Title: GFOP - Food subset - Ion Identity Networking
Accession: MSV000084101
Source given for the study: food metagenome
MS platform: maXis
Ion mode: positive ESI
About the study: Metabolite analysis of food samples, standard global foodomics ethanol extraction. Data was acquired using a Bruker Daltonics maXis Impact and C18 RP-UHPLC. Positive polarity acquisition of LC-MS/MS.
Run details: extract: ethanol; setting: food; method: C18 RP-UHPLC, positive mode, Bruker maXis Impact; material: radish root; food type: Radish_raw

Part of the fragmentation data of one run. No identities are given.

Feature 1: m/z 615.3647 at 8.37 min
strong (>30%): 489.3577 490.3606
medium (5-30%): 91.0567 109.1000 121.0995 135.1156 137.0973 155.1061 173.1184 183.0432 229.1449 261.2181 335.2570 491.3672

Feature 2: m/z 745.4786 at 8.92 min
strong (>30%): 148.9972 184.0720 603.5337 745.4785
medium (5-30%): 306.2777 573.4769 575.5004 576.5069 597.4880 601.5117 604.5375 619.4591 620.4701 743.4573

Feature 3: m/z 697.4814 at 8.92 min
strong (>30%): 573.4894 575.5038
medium (5-30%): 183.0415 239.2379 263.2355 313.2749 571.4717 572.4768 574.4918 576.5086
weak (<5%): 95.0866 109.1017 123.1173 337.2740

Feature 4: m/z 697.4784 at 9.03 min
strong (>30%): 573.4885 575.5033
medium (5-30%): 95.0863 183.0411 239.2375 261.2220 263.2344 313.2733 337.2731 571.4711 572.4783 574.4946 576.5072
weak (<5%): 149.1321

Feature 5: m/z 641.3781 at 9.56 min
strong (>30%): 515.3702 516.3743 641.3802
medium (5-30%): 148.9972 385.1374 443.2510 493.3863 517.3840 519.3990 533.3822 534.3851
weak (<5%): 494.3984 497.3805

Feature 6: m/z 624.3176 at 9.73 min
strong (>30%): 621.3072 622.0284 622.3107
medium (5-30%): 540.0051 561.2861 562.2893

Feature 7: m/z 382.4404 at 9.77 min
strong (>30%): 382.4405
weak (<5%): 130.1586

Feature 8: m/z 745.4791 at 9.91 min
strong (>30%): 148.9969 184.0728 601.5182 619.4694 745.4765
medium (5-30%): 195.0026 465.2355 575.5019 597.4877 598.4947 602.5244 603.5325 620.4760 621.4796

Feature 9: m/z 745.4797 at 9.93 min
strong (>30%): 148.9972 184.0734 601.5175 619.4687 745.4788
medium (5-30%): 195.0025 467.2524 575.5027 577.5159 597.4865 602.5195 603.5285 620.4718 621.4804

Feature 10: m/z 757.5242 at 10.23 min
strong (>30%): 184.0727 575.5040
medium (5-30%): 183.0407 262.2523 263.2361 280.2627 298.2754 337.1657 573.4875 574.4913 576.5059 580.5294 581.5356 598.5417

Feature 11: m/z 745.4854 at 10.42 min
strong (>30%): 148.9974 195.0018 564.5349 575.4992 619.4697 745.4786
medium (5-30%): 184.0725 280.2607 573.4861 577.5195 582.5474 601.5186 620.4709 623.5002

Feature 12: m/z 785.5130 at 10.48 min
strong (>30%): 184.0733 785.5135
medium (5-30%): 575.5037 576.5094 597.4862 598.4882 599.4999 601.5201 657.5776
weak (<5%): 183.0428 600.5067 602.5237 660.5231 763.0092

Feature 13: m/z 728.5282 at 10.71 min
strong (>30%): 599.5033 600.5058 601.5159
medium (5-30%): 95.0854 183.0408 263.2369 337.2729 602.5220
weak (<5%): 109.1015 121.1007 148.9966 184.0737 338.2780 725.5002

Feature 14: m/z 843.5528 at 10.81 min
strong (>30%): 843.5540
medium (5-30%): 475.2886
weak (<5%): 99.0789 118.0870 124.0878 157.1227 417.2432 533.3269 591.3723 599.5063 649.4146 707.4512 708.4518 765.4913

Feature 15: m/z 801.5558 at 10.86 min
strong (>30%): 801.5486
medium (5-30%): 101.0709 519.2928 523.3250 674.5365 799.4813
weak (<5%): 362.2697 363.2719 380.2631 520.2958 573.4890 575.5002 599.4963 675.5377

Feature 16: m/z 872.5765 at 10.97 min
strong (>30%): 872.5753
medium (5-30%): 592.2656 593.2764 594.2774 765.4964
weak (<5%): 87.0443 475.2846 533.3293 534.2610 591.3809 649.4107 707.4499 870.0997 870.5842

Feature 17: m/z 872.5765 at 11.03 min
strong (>30%): 872.5770
medium (5-30%): 157.1228 533.2576 592.2719 593.2790 594.2874 870.5722
weak (<5%): 417.2503 475.2874 531.2562 592.3788 595.2905 649.4086 870.0933

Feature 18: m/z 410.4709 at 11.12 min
strong (>30%): 410.4714
weak (<5%): 135.1159 149.1325 186.1859 186.2207 200.1972 214.2158 242.2451 242.2856

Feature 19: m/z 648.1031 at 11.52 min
strong (>30%): 648.1050
medium (5-30%): 337.1038
weak (<5%): 215.1454 417.2484

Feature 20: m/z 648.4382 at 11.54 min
strong (>30%): 648.4378
medium (5-30%): 337.1034

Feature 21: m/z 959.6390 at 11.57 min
strong (>30%): 959.6415
medium (5-30%): 591.3738
weak (<5%): 157.1227 765.4845

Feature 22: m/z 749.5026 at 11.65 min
strong (>30%): 148.9969 621.4830 747.4896 749.5053
medium (5-30%): 167.0093 575.5056 599.5072 600.5028 601.5171 620.4639 622.4839 623.4952 624.5071 746.4721

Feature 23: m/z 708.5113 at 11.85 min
strong (>30%): 495.2650 551.3283 552.3303 607.3915 608.3946 663.4533 664.4561
medium (5-30%): 439.2037 496.2651 609.3882 665.4600
weak (<5%): 497.2763

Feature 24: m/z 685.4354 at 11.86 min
strong (>30%): 685.4349

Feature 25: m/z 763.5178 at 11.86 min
strong (>30%): 101.0710
medium (5-30%): 102.0758 575.5003 576.5038 595.4713

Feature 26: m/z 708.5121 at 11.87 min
strong (>30%): 495.2644 551.3276 552.3328 607.3906 608.3954 663.4528 664.4546
medium (5-30%): 439.1986 496.2674 497.2797 553.3309 609.3994 665.4474
weak (<5%): 663.3317

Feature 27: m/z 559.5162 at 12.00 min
strong (>30%): 559.5156
weak (<5%): 559.3759 559.4306

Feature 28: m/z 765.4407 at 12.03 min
strong (>30%): 595.4716 765.4438
medium (5-30%): 101.0708 183.0418 323.1945 335.2574 465.2364 487.2201 596.4781 597.4861
weak (<5%): 488.2268 577.5186 637.4900 763.4640

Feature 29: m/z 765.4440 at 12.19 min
strong (>30%): 595.4716 765.4421
medium (5-30%): 101.0712 170.9784 183.0405 323.1956 465.2419 487.2206 577.5105 596.4720
weak (<5%): 135.1183 335.2529 763.4803

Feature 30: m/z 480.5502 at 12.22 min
strong (>30%): 480.5495
weak (<5%): 478.5343

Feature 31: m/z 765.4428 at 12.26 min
strong (>30%): 765.4432
medium (5-30%): 323.1945 465.2386 487.2175 595.4691 596.4712
weak (<5%): 170.9800 183.0412 261.2201 324.1990 335.2546 431.1696 637.4801 763.4673

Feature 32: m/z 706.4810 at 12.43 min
strong (>30%): 706.4785
medium (5-30%): 148.9973 579.4388 580.4434
weak (<5%): 558.4630

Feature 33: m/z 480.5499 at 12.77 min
strong (>30%): 480.5476
weak (<5%): 254.2953

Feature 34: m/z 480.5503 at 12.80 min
strong (>30%): 480.5493
weak (<5%): 480.4524

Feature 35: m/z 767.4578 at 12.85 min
strong (>30%): 597.4892 767.4606
medium (5-30%): 183.0398 323.1954 465.2401 467.2509 489.2393 598.4885 765.4467 765.4964
weak (<5%): 466.2426 487.2221 599.4996 621.4890

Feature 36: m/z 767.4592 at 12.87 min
strong (>30%): 767.4619
medium (5-30%): 323.1977 325.2120 465.2409 487.2257 489.2351 597.4878 598.4938 765.4453
weak (<5%): 170.9796 183.0430 337.2768 467.2599 639.5014

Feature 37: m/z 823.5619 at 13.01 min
strong (>30%): 101.0707 124.0884
medium (5-30%): 102.0727 125.0824 126.0668 571.4738 573.4920 575.5052 576.5035 597.4882
weak (<5%): 572.4657
